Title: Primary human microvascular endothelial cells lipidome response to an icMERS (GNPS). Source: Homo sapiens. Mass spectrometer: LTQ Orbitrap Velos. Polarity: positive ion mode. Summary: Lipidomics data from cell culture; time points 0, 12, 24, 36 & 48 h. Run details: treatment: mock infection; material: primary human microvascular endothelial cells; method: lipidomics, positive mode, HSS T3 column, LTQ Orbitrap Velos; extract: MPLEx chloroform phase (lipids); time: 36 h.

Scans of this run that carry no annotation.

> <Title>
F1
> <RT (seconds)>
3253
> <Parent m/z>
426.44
109.1010; 29,
164.9860; 19,
173.0491; 12,
179.0007; 37,
180.9796; 26,
194.9963; 77,
196.9751; 22,
197.0116; 60,
210.9909; 70,
213.0070; 29,
229.0017; 61,
233.7545; 12,
244.2648; 14,
247.0627; 76,
261.0822; 23,
263.0584; 89,
265.0745; 100,
277.0739; 25,
279.0531; 30,
279.0901; 44,
281.0684; 41,
295.0888; 17,
296.3310; 27,
300.3264; 78,
338.3477; 17,
347.1513; 20,
396.4199; 80,
408.4184; 72

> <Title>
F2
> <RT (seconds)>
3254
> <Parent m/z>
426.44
138.1231; 7,
155.1035; 10,
175.1846; 7,
179.1332; 25,
195.0525; 6,
197.1374; 6,
198.1539; 6,
247.1314; 12,
259.2738; 44,
261.2406; 24,
263.1710; 22,
277.0965; 11,
279.2014; 13,
282.3369; 9,
296.3665; 8,
313.3014; 13,
328.4087; 10,
329.2638; 15,
338.7167; 7,
345.1887; 10,
347.2783; 17,
352.4172; 12,
356.2901; 13,
370.3843; 43,
373.3604; 8,
382.9565; 10,
408.4665; 100,
409.4860; 48

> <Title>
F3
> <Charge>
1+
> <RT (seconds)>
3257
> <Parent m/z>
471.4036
89.0765; 4,
107.0888; 1,
113.1397; 6,
116.9965; 2,
135.0099; 43,
183.1864; 2,
201.2175; 5,
232.2616; 1,
247.1051; 32,
357.4256; 1,
359.2150; 100,
359.9158; 2,
415.2551; 4,
453.3464; 3,
454.3125; 1

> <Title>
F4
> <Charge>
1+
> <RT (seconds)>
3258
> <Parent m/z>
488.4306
123.1152; 3,
159.1123; 8,
236.2858; 22,
250.2816; 21,
266.2333; 3,
312.9351; 3,
318.3578; 2,
326.3328; 5,
327.2563; 4,
338.3696; 2,
341.3290; 4,
347.3068; 4,
348.4245; 7,
362.4234; 22,
365.6824; 5,
366.4102; 7,
370.4276; 2,
413.2595; 4,
430.3115; 2,
432.4860; 8,
442.3709; 3,
446.4708; 2,
453.5174; 2,
461.1877; 2,
470.5199; 33,
471.5114; 100,
472.1567; 5,
473.5178; 2

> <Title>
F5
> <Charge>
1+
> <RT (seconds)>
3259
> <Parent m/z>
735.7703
93.0698; 1,
119.0851; 2,
124.9996; 2,
184.0735; 75,
185.0771; 8,
186.0782; 4,
203.1814; 1,
278.2834; 2,
361.2741; 8,
368.3888; 98,
369.3923; 100,
376.2616; 3,
387.2888; 6

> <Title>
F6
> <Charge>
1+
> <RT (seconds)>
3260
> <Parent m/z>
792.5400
184.1019; 16,
605.6607; 2,
606.6898; 5,
607.6777; 18,
651.6263; 100,
652.2745; 2

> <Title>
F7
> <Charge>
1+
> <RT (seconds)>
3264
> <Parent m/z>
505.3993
110.9060; 3,
123.1303; 14,
147.1228; 2,
151.1928; 5,
165.1488; 12,
179.1128; 2,
183.1422; 5,
191.1899; 2,
209.1976; 2,
221.1801; 2,
225.2786; 3,
235.2556; 3,
245.2963; 2,
253.2737; 3,
283.1430; 3,
323.3093; 2,
351.3711; 4,
379.3473; 4,
405.3361; 2,
421.4943; 4,
431.4076; 2,
435.4635; 3,
445.5122; 3,
446.5054; 3,
449.3907; 27,
487.5936; 100,
488.4748; 6,
496.8462; 4

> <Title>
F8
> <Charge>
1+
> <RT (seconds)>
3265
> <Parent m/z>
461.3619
99.1133; 53,
113.1212; 9,
123.1655; 2,
141.1490; 93,
149.0556; 18,
151.1934; 1,
155.1304; 69,
167.0357; 6,
205.2257; 2,
287.2144; 2,
289.1880; 95,
293.0518; 1,
301.7960; 4,
303.1663; 100,
307.1842; 58,
317.3267; 1,
321.2620; 43,
335.0715; 1,
349.4141; 1,
363.3890; 1,
405.4678; 3,
425.3637; 2,
442.8038; 3,
443.5204; 19,
444.4619; 2

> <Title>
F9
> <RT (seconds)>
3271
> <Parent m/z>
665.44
95.0856; 2,
97.1007; 1,
109.1012; 1,
123.1168; 1,
184.0741; 2,
309.2785; 12,
310.2802; 1,
371.0468; 100,
648.5489; 1,
665.4303; 19

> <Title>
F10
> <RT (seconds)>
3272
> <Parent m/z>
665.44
281.3441; 2,
307.3453; 2,
309.2794; 14,
310.3335; 4,
371.0662; 100,
459.2887; 1,
553.4344; 2,
563.6844; 1,
581.4343; 1,
591.5908; 1,
605.7731; 2,
607.8301; 2,
608.5742; 2,
609.4606; 20,
630.6428; 5,
646.8736; 2,
647.6851; 14,
648.5690; 9

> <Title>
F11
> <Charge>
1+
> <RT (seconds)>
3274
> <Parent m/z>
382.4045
183.1855; 2,
259.1314; 2,
296.2786; 2,
324.2104; 3,
325.3466; 2,
327.0995; 100,
328.0532; 2,
338.3282; 3,
340.1134; 3,
354.3908; 3,
364.3206; 34,
365.4045; 8

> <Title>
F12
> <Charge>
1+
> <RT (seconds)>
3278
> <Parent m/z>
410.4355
102.0977; 2,
296.3136; 3,
326.3771; 3,
340.3965; 100,
341.3460; 5,
382.4031; 10,
392.4019; 26,
393.4485; 8

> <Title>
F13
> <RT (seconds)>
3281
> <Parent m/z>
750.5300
91.0540; 5,
93.0697; 5,
95.0854; 4,
105.0699; 4,
107.0855; 3,
109.1012; 2,
117.0699; 3,
119.0856; 5,
121.1012; 3,
131.0858; 4,
133.1012; 4,
145.1014; 3,
147.1171; 2,
159.1171; 2,
184.0736; 14,
185.0776; 3,
186.0779; 4,
266.2845; 6,
267.2879; 6,
268.2921; 2,
361.2737; 4,
364.2618; 16,
365.2652; 21,
366.2675; 11,
385.2745; 50,
386.2775; 100,
387.2808; 76,
609.5274; 2

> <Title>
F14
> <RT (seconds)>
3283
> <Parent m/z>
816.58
184.0875; 16,
368.4458; 1,
550.4485; 2,
629.6923; 2,
631.6414; 100,
632.2441; 3,
675.6186; 38,
757.7214; 2

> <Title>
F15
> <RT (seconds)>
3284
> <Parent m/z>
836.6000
184.0832; 42,
185.0790; 11,
186.1292; 3,
208.0226; 1,
341.3408; 2,
629.7778; 1,
651.6213; 100,
738.7401; 2,
749.5325; 2,
777.7252; 1

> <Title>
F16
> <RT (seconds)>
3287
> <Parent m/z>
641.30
165.1004; 4,
267.1838; 72,
283.2995; 3,
309.2275; 64,
310.0472; 2,
333.3238; 28,
334.2425; 4,
335.3504; 10,
339.9751; 33,
353.3014; 2,
357.2922; 3,
419.2419; 2,
424.3529; 3,
435.2537; 3,
459.3537; 3,
475.2599; 5,
481.5060; 6,
482.4985; 3,
528.3934; 3,
529.3579; 8,
557.5178; 3,
567.4863; 2,
583.6610; 4,
584.3346; 11,
585.3365; 80,
622.5805; 43,
623.5836; 62,
624.2708; 100

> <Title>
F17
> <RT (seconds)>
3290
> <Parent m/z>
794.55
184.0095; 93,
185.0220; 16,
186.0286; 3,
283.3243; 2,
526.3623; 1,
527.4293; 2,
553.4020; 1,
609.6918; 1,
611.5430; 10,
651.6414; 6,
652.6005; 19,
653.5897; 100,
654.3129; 1,
735.5428; 43

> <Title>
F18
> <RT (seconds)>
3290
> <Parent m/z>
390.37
117.8560; 1,
144.9324; 1,
188.9443; 1,
238.7461; 1,
287.8365; 1,
292.3004; 16,
390.3707; 100

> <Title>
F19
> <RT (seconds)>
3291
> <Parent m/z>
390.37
113.0548; 4,
157.0495; 2,
191.2394; 3,
248.1448; 4,
261.1923; 7,
263.2207; 3,
269.0985; 7,
277.2452; 16,
278.1018; 3,
292.3270; 100,
302.1439; 6,
305.3657; 6,
306.3369; 21,
315.1641; 6,
330.3203; 15,
332.2513; 3,
333.2803; 14,
335.2788; 6,
348.3106; 9,
349.6657; 8,
373.2853; 36,
374.4540; 10

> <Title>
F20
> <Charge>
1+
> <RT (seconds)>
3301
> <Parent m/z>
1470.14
734.6945; 59,
735.6376; 100,
736.5853; 50,
748.6077; 8,
749.6184; 14,
750.6278; 7,
917.6600; 3,
918.6687; 6,
919.6527; 4,
1411.0944; 5

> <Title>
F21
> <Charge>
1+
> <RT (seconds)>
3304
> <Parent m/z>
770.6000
184.0403; 100,
185.0640; 24,
186.0730; 8,
386.3133; 1,
483.4828; 1,
505.2756; 1,
629.5833; 7,
647.6562; 3,
710.5926; 1,
711.6683; 2,
727.5426; 35

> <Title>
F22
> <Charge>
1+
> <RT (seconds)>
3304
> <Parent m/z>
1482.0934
716.6829; 100,
717.7325; 68,
730.7058; 10,
734.6885; 26,
735.6398; 96,
736.8186; 89,
737.8091; 35,
746.8285; 23,
747.7299; 87,
748.7250; 70,
749.6981; 48,
750.5911; 8,
751.7239; 8,
760.5355; 6,
761.8016; 10,
763.7478; 7,
766.6984; 52,
767.7080; 58,
780.9038; 8,
781.7260; 8,
883.3323; 7,
901.0211; 8,
919.1111; 6,
919.9337; 8,
931.8600; 6,
949.8279; 13,
1424.3378; 6,
1465.1912; 6

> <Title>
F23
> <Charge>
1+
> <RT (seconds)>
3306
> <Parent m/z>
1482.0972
716.7170; 62,
720.8627; 3,
730.7854; 8,
734.6782; 64,
735.7255; 100,
736.7160; 56,
737.8284; 2,
744.5947; 3,
745.7371; 9,
746.6958; 63,
747.7103; 93,
748.7063; 83,
749.7739; 9,
750.7158; 7,
760.8320; 15,
761.7987; 12,
762.8366; 10,
766.7584; 49,
780.8068; 6,
859.7417; 3,
917.9271; 4,
918.8221; 4,
919.7849; 4,
930.8090; 6,
931.8411; 5,
949.9862; 4,
1114.9343; 8,
1423.1926; 11

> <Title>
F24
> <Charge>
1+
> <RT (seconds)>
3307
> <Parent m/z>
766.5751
184.0768; 100,
480.3774; 3,
526.3781; 10,
625.5820; 76

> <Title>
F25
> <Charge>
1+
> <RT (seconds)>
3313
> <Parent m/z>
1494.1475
734.6664; 95,
735.6432; 83,
748.7015; 14,
749.6935; 12,
760.6711; 100,
761.6486; 96,
762.5369; 1,
774.7219; 14,
775.7024; 14,
845.7927; 1,
846.8082; 1,
917.7332; 6,
918.7195; 5,
943.7721; 6,
944.7361; 7,
1435.3307; 2,
1436.1727; 8

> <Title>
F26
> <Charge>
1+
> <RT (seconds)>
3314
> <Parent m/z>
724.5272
269.3333; 1,
361.3854; 33,
364.2732; 100,
365.0381; 2,
484.3156; 2,
583.5836; 4,
668.4385; 3,
706.6292; 15

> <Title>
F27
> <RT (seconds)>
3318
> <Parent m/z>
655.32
145.1309; 3,
159.0590; 2,
173.1302; 4,
185.2081; 3,
201.1802; 3,
213.2100; 4,
215.2435; 2,
263.3216; 10,
267.3047; 4,
281.2939; 94,
315.3881; 3,
339.9706; 36,
341.3968; 12,
342.3231; 3,
353.3329; 4,
369.2760; 3,
370.4210; 3,
371.3916; 12,
373.3733; 4,
412.4678; 3,
426.4837; 2,
531.5984; 4,
543.5834; 3,
599.4039; 8,
618.9391; 2,
636.6297; 23,
637.7465; 40,
638.3591; 100

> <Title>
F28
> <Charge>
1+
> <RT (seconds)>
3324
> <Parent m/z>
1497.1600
734.6393; 46,
735.6660; 94,
736.6571; 89,
737.6483; 36,
748.6321; 6,
749.6539; 13,
750.6572; 12,
751.6794; 4,
760.6720; 46,
761.7013; 100,
762.6593; 98,
763.6401; 45,
774.6724; 6,
775.6842; 13,
776.7083; 15,
777.6740; 5,
859.6113; 2,
885.7354; 1,
917.9594; 2,
918.7524; 5,
919.7224; 6,
920.7485; 3,
943.8085; 2,
944.7761; 4,
945.7972; 6,
946.8331; 4,
1437.0170; 3,
1438.1494; 12

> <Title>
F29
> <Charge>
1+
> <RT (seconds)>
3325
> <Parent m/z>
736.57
124.9999; 3,
184.0735; 100,
185.0771; 24,
186.0778; 10

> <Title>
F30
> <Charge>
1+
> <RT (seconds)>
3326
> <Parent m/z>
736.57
184.1064; 100,
185.0518; 28,
186.0546; 10,
498.4835; 1
